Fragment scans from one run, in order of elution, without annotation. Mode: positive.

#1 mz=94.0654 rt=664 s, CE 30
mz,intensity
53.040,52
61.029,26
67.055,74
94.066,999

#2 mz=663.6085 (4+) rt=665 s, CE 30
mz,intensity
183.112,354
187.108,293
201.123,876
212.091,284
225.122,910
229.118,438
243.134,617
247.131,999
627.347,448
627.672,445
678.705,386
684.371,333
687.371,606
687.713,524
688.037,365
693.373,556
693.706,628
694.052,324
841.428,367
855.416,289
911.969,396
912.455,409
976.017,291
976.512,316
1019.029,307
1031.041,322
1032.564,289
1040.066,370
1075.092,384
1075.591,330
1139.608,475
1140.113,460
1140.631,324
1153.625,590
1154.113,597
1154.607,420

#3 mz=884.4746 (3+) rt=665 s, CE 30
mz,intensity
201.122,375
225.125,579
229.118,238
243.133,439
247.130,485
687.713,227
693.705,273
769.411,221
769.755,248
770.078,253
841.425,279
911.966,216
940.516,219
976.021,280
1019.523,235
1028.506,224
1040.058,259
1075.088,369
1075.585,471
1076.089,314
1083.560,224
1089.604,233
1139.602,498
1140.111,741
1140.624,392
1153.631,875
1154.114,999
1154.634,626
1155.117,272
1186.618,242
1189.652,216
1260.675,211
1261.177,405
1261.678,236
1465.834,407
1466.801,312

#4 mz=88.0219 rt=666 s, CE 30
mz,intensity
56.050,48
60.082,31
69.071,64
70.066,999
72.999,102

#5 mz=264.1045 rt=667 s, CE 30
mz,intensity
81.071,395
83.087,416
98.871,391
111.044,451
147.118,422
165.127,511
169.085,883
177.129,999
193.124,418
229.144,813

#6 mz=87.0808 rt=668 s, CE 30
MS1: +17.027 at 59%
mz,intensity
53.003,35
55.055,60
56.051,63
68.050,34
69.071,344
70.066,999
71.050,22
72.999,147

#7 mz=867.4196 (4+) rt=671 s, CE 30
mz,intensity
242.152,576
244.093,999
245.075,757
262.104,786
310.140,260
328.149,284
358.162,173
399.189,247
513.235,174
528.234,259
678.269,214
812.082,176
850.439,203
855.756,314
856.094,617
856.422,486
856.755,230
886.451,166
915.797,304
916.138,282
1033.505,167
1044.559,166
1120.082,204
1120.579,173
1226.156,279
1226.604,431
1274.104,160
1275.140,192
1283.138,573
1283.634,850
1284.108,656
1284.650,176
1286.662,172
1414.730,228
1515.782,168
1571.806,164

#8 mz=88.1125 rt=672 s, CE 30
mz,intensity
56.051,40
60.082,24
69.071,29
70.066,999
71.069,20
72.045,18
72.999,101

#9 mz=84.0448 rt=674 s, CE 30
mz,intensity
53.039,10
55.055,159
56.050,216
56.965,11
71.953,8
84.045,999

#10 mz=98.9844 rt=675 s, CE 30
mz,intensity
51.935,6
55.055,13
58.029,6
70.066,13
71.050,16
72.945,7
76.943,6
83.086,9
94.047,5
98.984,999

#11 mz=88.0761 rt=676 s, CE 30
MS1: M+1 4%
mz,intensity
56.050,10
61.012,5
68.050,8
69.071,16
70.066,279
72.999,31
88.076,999

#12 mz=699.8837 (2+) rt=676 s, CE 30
mz,intensity
129.102,155
130.065,111
132.102,105
155.082,93
159.091,148
169.133,999
170.136,53
173.128,124
183.149,74
197.128,270
201.122,53
211.145,95
216.135,113
219.134,261
223.932,49
242.116,70
268.164,63
312.155,495
313.162,52
355.198,48
397.245,97
425.241,133
429.270,61
612.317,57
630.323,75
717.360,61
757.393,63
759.196,51
759.394,57
808.429,64
887.478,53
900.535,71
970.491,86
974.518,72
1042.066,50
1145.428,55

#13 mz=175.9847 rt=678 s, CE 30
mz,intensity
62.991,12
74.938,15
83.086,10
84.960,95
86.007,27
88.022,999
89.025,31
90.018,13
93.037,11
94.066,18
95.017,27
98.960,21
100.959,17
105.034,19
109.032,14
111.044,10
113.964,12
114.957,178
115.964,92
116.973,66
117.980,127
130.033,806
131.085,69
132.028,12
132.967,52
133.975,15
143.959,29
149.023,17
161.009,12
161.971,41

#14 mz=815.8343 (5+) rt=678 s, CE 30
mz,intensity
309.153,515
416.213,602
672.856,478
679.863,485
709.874,650
710.126,628
734.650,660
787.920,494
788.424,779
808.189,539
808.690,462
812.433,647
812.939,506
830.429,540
830.747,497
832.954,478
836.431,777
837.717,520
838.200,566
865.961,999
866.227,505
866.469,644
866.711,491
868.796,470
915.481,571
915.744,554
955.498,710
955.834,548
956.170,494
988.516,751
988.841,567
1013.200,582
1013.567,803
1050.540,578
1050.896,483
1116.605,650

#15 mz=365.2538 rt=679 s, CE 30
mz,intensity
58.066,99
59.050,23
97.880,22
99.044,30
113.060,30
140.144,48
264.928,21
320.195,999
321.198,123

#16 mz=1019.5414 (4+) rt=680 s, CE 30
mz,intensity
416.212,999
530.255,401
947.756,273
955.495,363
955.835,267
956.173,335
970.039,373
970.243,344
988.525,521
988.838,410
1050.568,440
1050.885,407
1077.232,330
1077.551,261
1077.900,344
1083.260,377
1083.592,445
1083.924,444
1084.577,267
1115.928,270
1116.254,356
1116.610,365
1116.926,426
1117.278,255
1121.935,278
1153.984,289
1154.300,491
1154.600,473
1154.912,390
1260.327,407
1260.667,717
1261.006,375
1261.346,285
1292.679,311
1384.204,265
1433.737,287

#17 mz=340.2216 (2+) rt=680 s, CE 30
mz,intensity
57.035,46
58.066,41
59.050,73
69.071,32
72.082,45
81.071,42
83.050,14
85.065,28
87.045,24
88.076,21
89.061,29
97.065,16
98.097,121
99.081,48
100.076,19
103.076,29
107.086,19
111.081,13
113.060,136
116.071,163
124.112,33
125.097,89
137.096,19
142.122,54
143.107,14
147.118,13
158.117,999
159.121,86
165.091,20
175.111,26
176.129,106
193.124,49
221.117,26
239.128,30
256.193,13
414.247,14

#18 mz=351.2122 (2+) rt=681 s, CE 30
mz,intensity
56.411,36
57.071,36
58.066,40
58.436,31
59.050,33
64.979,33
72.082,138
79.016,34
87.045,49
88.076,69
97.065,43
98.097,276
113.060,124
116.071,472
148.599,33
158.117,941
190.132,38
239.089,64
351.212,252
382.493,40
423.235,101
440.266,65
504.676,42
544.312,999
545.310,240

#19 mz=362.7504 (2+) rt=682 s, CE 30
mz,intensity
58.370,49
59.050,50
59.543,46
85.694,54
88.076,61
97.065,219
98.097,122
99.045,281
101.060,89
109.066,77
111.081,58
113.060,237
114.440,49
116.108,227
125.096,109
127.076,124
136.062,117
158.117,999
159.121,85
204.223,55
320.201,59
422.542,57
568.888,61

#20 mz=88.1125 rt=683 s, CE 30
mz,intensity
56.050,35
60.082,26
68.050,19
69.071,37
70.066,999
71.069,29
72.045,26
72.999,118

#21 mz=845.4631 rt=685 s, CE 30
mz,intensity
604.387,712
604.884,295
668.914,836
669.408,714
676.379,291
732.951,999
733.460,816
733.951,361
788.487,296
788.970,307
796.978,649
797.489,828
797.979,325

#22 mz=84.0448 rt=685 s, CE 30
mz,intensity
53.003,6
55.055,191
56.051,213
71.953,8
84.045,999

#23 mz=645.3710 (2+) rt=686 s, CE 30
mz,intensity
114.055,99
120.081,65
171.077,36
183.149,34
186.087,144
188.102,71
229.154,999
230.157,90
299.134,75
370.170,66
460.761,56
465.747,57
466.252,40
474.763,47
509.288,54
531.299,32
565.829,57
566.325,35
673.339,40
690.369,39
692.426,32
763.469,57
764.466,38
801.437,90
920.526,127
921.523,65
931.485,50
948.512,145
949.512,74
991.602,72
992.610,38
1033.580,423
1034.589,225
1035.597,43
1061.589,186
1062.610,105

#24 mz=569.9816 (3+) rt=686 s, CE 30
mz,intensity
120.080,196
171.077,80
175.118,508
183.150,186
186.088,260
188.102,98
211.145,98
299.134,81
324.177,138
404.237,73
437.212,239
460.765,131
465.749,105
474.762,72
503.313,88
550.295,273
551.302,69
647.348,999
648.349,321
649.355,96
669.887,78
690.374,72
705.407,188
705.909,160
760.427,112
761.442,123
763.459,99
764.481,84
789.433,74
797.954,240
798.442,222
798.943,157
801.433,140
907.521,68
948.505,95
1033.600,132

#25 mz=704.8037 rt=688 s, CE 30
mz,intensity
453.808,334
525.653,229
525.984,256
526.316,190
560.878,165
604.389,765
604.881,338
605.392,171
630.323,176
660.401,181
668.915,999
669.410,564
669.921,312
676.379,213
676.880,193

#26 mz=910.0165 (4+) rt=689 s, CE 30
mz,intensity
260.107,208
295.131,361
297.190,178
330.131,118
358.123,999
359.128,141
471.207,389
775.955,119
779.947,172
780.191,425
780.443,162
803.956,171
808.471,387
808.704,255
809.214,118
854.191,144
859.520,119
883.206,186
897.543,118
914.877,118
920.546,175
920.891,163
921.235,160
941.205,182
941.534,136
958.924,134
997.236,215
1039.582,157
1039.931,202
1040.281,182
1040.600,188
1067.636,138
1068.629,129
1071.618,135
1077.632,131
1224.244,134

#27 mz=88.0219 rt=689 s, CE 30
mz,intensity
56.050,35
60.082,38
68.050,19
69.071,114
70.066,999
72.999,94

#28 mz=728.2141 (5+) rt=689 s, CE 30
mz,intensity
295.130,734
297.190,278
358.122,999
359.128,156
410.278,151
471.210,513
691.942,145
738.994,168
739.489,160
752.201,169
761.384,422
761.885,330
780.195,184
780.443,262
802.920,133
803.956,161
805.017,167
808.472,171
811.909,535
812.405,559
812.917,239
817.486,206
854.476,216
855.187,143
859.520,192
868.966,144
878.050,196
878.544,354
882.857,135
883.529,144
938.609,133
941.206,159
951.588,178
952.563,160
1053.582,137
1076.626,133

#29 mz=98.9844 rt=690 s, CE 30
mz,intensity
55.055,7
57.084,5
70.066,8
71.050,14
80.974,7
83.086,11
98.984,999

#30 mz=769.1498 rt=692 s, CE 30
mz,intensity
401.171,246
525.653,212
526.316,269
604.389,453
604.882,378
630.323,199
668.916,849
669.409,760
669.918,245
732.952,999
733.459,811
733.953,305

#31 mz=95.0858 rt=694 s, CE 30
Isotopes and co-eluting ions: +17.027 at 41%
mz,intensity
55.055,178
67.055,914
95.086,999

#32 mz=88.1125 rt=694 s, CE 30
mz,intensity
56.051,40
60.082,30
68.050,22
69.071,40
70.066,999
71.069,18
72.082,25
72.999,111

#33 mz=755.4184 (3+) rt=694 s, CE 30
mz,intensity
179.170,111
187.144,141
197.128,111
213.085,113
228.170,173
229.520,93
276.169,140
405.179,102
555.388,155
726.427,999
727.414,153
807.427,133
855.424,252
855.947,290
873.507,602
874.508,296
912.468,120
1001.586,228
1148.670,220

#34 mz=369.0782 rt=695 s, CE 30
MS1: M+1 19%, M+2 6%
mz,intensity
80.069,15
94.969,14
95.086,19
123.045,50
153.000,25
191.950,16
199.967,18
261.021,999
262.024,56
275.037,304
276.039,35
288.113,55
369.078,519

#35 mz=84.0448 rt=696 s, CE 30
mz,intensity
53.003,5
55.055,167
56.050,209
56.966,10
67.055,6
70.987,13
71.952,10
84.045,999

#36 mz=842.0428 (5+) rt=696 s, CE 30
mz,intensity
314.152,999
416.213,580
478.235,340
741.898,254
787.920,258
812.697,292
812.939,264
813.181,314
837.717,387
855.709,280
861.963,549
865.961,315
866.203,301
906.821,288
907.495,263
947.509,307
948.007,349
955.162,298
955.498,400
959.009,280
965.777,247
988.192,253
988.516,380
988.841,418
1006.534,348
1050.217,456
1050.896,342
1083.223,261
1083.595,455
1083.900,473
1116.252,330
1121.933,299
1188.327,291
1384.734,326
1434.260,284
1518.809,305

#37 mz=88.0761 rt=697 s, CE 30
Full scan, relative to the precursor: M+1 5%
mz,intensity
56.050,12
60.082,7
68.050,6
69.071,20
70.066,278
72.999,30
88.076,999

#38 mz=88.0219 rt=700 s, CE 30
mz,intensity
56.051,44
60.082,29
68.050,22
69.071,72
70.066,999
71.050,18
72.999,111

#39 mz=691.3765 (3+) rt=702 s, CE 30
mz,intensity
155.119,246
166.087,680
175.087,327
186.088,249
200.072,753
221.092,808
228.135,647
230.151,663
234.122,314
245.091,276
246.076,999
263.101,966
280.129,988
299.173,305
325.187,579
343.200,258
373.194,246
396.225,864
414.236,994
415.241,392
513.313,421
514.307,252
554.297,227
593.313,324
602.338,235
677.382,395
715.396,480
739.375,304
783.929,242
784.429,247
826.449,219
828.458,504
829.477,268
852.466,453
1013.567,223
1185.612,231

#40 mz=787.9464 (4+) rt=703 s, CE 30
mz,intensity
227.176,147
631.371,269
671.383,473
671.877,295
727.914,950
728.416,774
728.919,323
759.930,143
799.135,136
855.491,321
855.822,625
856.160,303
856.487,199
898.179,313
898.531,509
898.867,447
899.171,279
936.539,232
936.864,297
937.184,377
937.508,412
937.831,301
942.521,141
969.198,167
969.545,138
974.866,762
975.209,999
975.550,875
975.863,449
976.222,138
1012.565,165
1012.893,355
1013.231,319
1013.563,216
1468.769,158
1469.784,159

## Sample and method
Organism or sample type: Homo sapiens
Mass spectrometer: Agilent 6545 QTOF
Run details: extract: 80% methanol; genotype: control (empty vector); material: breast cancer cells; strain: MDA-MB-231; chromatography: Reversed phase; Agilent InfityLab Poroshell 120 SB-C18 (100 x 2.1mm, 2.7um)
Dataset: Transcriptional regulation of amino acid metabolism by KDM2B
